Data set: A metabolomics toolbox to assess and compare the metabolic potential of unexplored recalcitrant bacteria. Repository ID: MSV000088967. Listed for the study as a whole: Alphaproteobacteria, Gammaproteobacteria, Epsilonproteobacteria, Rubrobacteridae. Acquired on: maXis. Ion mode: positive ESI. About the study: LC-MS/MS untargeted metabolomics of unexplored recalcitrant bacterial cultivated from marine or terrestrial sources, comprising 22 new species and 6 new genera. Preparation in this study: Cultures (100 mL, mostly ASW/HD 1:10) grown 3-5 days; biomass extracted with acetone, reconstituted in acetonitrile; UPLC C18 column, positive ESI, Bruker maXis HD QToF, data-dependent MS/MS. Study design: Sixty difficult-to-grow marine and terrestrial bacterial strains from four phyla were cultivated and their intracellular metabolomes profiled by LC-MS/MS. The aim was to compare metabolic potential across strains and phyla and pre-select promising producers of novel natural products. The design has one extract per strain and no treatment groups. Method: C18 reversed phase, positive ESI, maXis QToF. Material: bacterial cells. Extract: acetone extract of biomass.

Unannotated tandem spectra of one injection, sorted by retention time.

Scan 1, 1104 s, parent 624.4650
606.4523 | 100; 624.4620 | 96; 374.2336 | 95; 622.0281 | 68; 290.2454 | 46; 607.4551 | 39; 356.2236 | 29; 375.2382 | 17; 339.1964 | 15; 526.4962 | 11; 291.2489 | 9; 608.4555 | 9; 227.9260 | 8; 357.2258 | 7

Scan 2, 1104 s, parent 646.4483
646.4448 | 100; 507.4403 | 16; 508.4443 | 4

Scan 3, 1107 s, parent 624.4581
374.2344 | 100; 606.4521 | 92; 624.4633 | 87; 622.0291 | 58; 290.2460 | 47; 607.4561 | 33; 356.2235 | 28; 375.2377 | 20; 526.4949 | 15; 608.4573 | 12; 339.1977 | 11; 291.2488 | 9; 227.9268 | 7; 104.9618 | 6

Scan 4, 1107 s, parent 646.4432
646.4451 | 100; 507.4416 | 16; 508.4455 | 4

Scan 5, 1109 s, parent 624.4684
606.4518 | 100; 374.2339 | 93; 624.4628 | 90; 622.0287 | 62; 290.2457 | 49; 607.4558 | 38; 356.2224 | 34; 375.2369 | 17; 526.4962 | 13; 608.4539 | 12; 339.1962 | 12; 357.2267 | 8; 291.2490 | 7; 527.4976 | 7

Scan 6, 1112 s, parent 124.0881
124.0869 | 100; 122.0965 | 35; 108.0448 | 6

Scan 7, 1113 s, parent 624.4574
606.4521 | 100; 374.2337 | 96; 624.4628 | 86; 622.0284 | 56; 290.2462 | 51; 607.4550 | 36; 356.2225 | 35; 339.1966 | 17; 375.2373 | 15; 526.4950 | 14; 608.4529 | 10; 291.2497 | 8; 227.9262 | 8; 357.2269 | 6

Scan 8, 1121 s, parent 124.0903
124.0872 | 100; 122.0967 | 37; 83.0608 | 5; 82.0650 | 5

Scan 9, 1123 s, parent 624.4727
606.4522 | 100; 374.2344 | 94; 622.0288 | 59; 290.2460 | 41; 356.2235 | 41; 607.4551 | 40; 339.1976 | 15; 375.2382 | 15; 526.4956 | 13; 608.4537 | 10; 291.2497 | 9; 104.9616 | 7; 357.2260 | 7; 376.2341 | 6

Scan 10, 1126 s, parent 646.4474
646.4451 | 100; 507.4414 | 18; 508.4443 | 6

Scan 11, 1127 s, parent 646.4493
646.4449 | 100; 507.4407 | 20; 508.4447 | 3

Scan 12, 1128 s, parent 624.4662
374.2342 | 100; 606.4522 | 98; 624.4626 | 92; 290.2463 | 51; 622.0284 | 46; 356.2234 | 41; 607.4550 | 34; 526.4953 | 15; 375.2369 | 15; 339.1971 | 14; 291.2490 | 9; 357.2265 | 8; 608.4534 | 8; 104.9617 | 6

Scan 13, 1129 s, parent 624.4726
606.4517 | 100; 374.2337 | 91; 622.0274 | 53; 290.2451 | 50; 607.4547 | 44; 356.2227 | 38; 375.2357 | 16; 339.1966 | 14; 526.4945 | 13; 608.4543 | 13; 291.2497 | 10; 227.9254 | 7; 104.9616 | 6; 527.4969 | 6

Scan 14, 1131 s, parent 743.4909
743.4912 | 100; 519.4393 | 2; 226.0856 | 2

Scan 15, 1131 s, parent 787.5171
787.5177 | 100

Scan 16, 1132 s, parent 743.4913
743.4919 | 100; 519.4410 | 2; 226.0834 | 1

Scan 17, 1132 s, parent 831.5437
831.5436 | 100

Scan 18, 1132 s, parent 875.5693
875.5707 | 100

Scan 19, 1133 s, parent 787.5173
787.5180 | 100

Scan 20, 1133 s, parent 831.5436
831.5438 | 100; 551.3030 | 1

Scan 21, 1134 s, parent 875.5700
875.5698 | 100; 595.3281 | 1

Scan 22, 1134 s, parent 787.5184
787.5173 | 100; 507.2772 | 1

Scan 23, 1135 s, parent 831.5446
831.5435 | 100; 551.3033 | 1

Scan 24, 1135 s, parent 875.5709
875.5695 | 100; 595.3273 | 1

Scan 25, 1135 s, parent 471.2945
471.2928 | 100; 307.2631 | 3; 89.0597 | 2; 95.0856 | 2

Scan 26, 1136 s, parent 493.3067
493.3070 | 100; 307.2636 | 3

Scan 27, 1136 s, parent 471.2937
471.2928 | 100; 307.2631 | 2

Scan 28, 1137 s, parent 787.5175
787.5176 | 100; 646.4427 | 1

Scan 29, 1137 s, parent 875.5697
875.5705 | 100

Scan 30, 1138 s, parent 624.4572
606.4525 | 100; 624.4620 | 90; 374.2342 | 84; 622.0289 | 53; 607.4553 | 43; 290.2456 | 39; 356.2238 | 31; 375.2379 | 15; 526.4957 | 13; 339.1972 | 11; 608.4561 | 8; 291.2485 | 6; 357.2260 | 5; 104.9610 | 5
